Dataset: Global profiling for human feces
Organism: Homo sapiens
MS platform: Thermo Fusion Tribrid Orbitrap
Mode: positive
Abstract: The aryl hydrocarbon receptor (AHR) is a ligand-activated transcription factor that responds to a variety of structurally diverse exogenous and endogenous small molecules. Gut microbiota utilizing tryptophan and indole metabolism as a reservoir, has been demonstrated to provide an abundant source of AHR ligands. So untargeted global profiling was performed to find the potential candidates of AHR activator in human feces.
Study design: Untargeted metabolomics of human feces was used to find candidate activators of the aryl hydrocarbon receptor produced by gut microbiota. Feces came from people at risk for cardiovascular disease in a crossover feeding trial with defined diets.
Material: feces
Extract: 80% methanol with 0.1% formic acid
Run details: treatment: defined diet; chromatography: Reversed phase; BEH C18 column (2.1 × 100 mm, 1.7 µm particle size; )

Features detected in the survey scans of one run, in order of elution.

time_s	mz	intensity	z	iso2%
329	537.2314	1.0e5	-	-
330	125.0235	1.3e5	-	-
332	550.3437	2.0e6	1	-
332	121.1014	1.4e6	1	-
332	363.1551	1.2e6	-	-
332	432.2805	1.1e6	-	-
332	345.2384	8.4e5	-	-
332	191.1067	8.3e5	1	-
332	163.1119	6.8e5	-	-
332	533.3171	6.0e5	1	-
332	209.1173	5.3e5	1	-
332	415.2539	4.1e5	-	-
332	555.2991	3.7e5	-	-
332	207.1128	3.4e5	-	-
332	316.2119	3.3e5	-	-
332	267.1339	3.0e5	-	-
332	285.1809	2.0e5	-	-
332	385.1759	1.8e5	-	-
332	301.0706	1.8e5	-	-
332	165.1023	1.8e5	-	-
332	270.0424	1.6e5	-	-
332	249.1234	1.5e5	-	-
332	267.1199	1.5e5	-	-
332	381.1908	1.4e5	-	-
332	257.0809	1.0e5	-	-
333	227.1278	8.2e5	1	-
333	193.0860	6.1e5	-	-
333	157.0860	3.3e5	-	-
333	211.0965	2.7e5	-	-
333	183.0652	2.7e5	-	-
333	83.0858	2.0e5	-	-
333	309.0968	1.7e5	-	-
333	286.1356	1.2e5	-	-
333	344.2544	9.5e4	-	-
334	275.1390	3.4e5	-	-
334	224.0376	3.2e5	-	-
334	332.2179	2.8e5	-	-
334	275.0913	2.2e5	-	-
334	201.1234	1.3e5	-	-
335	193.1223	1.0e6	1	-
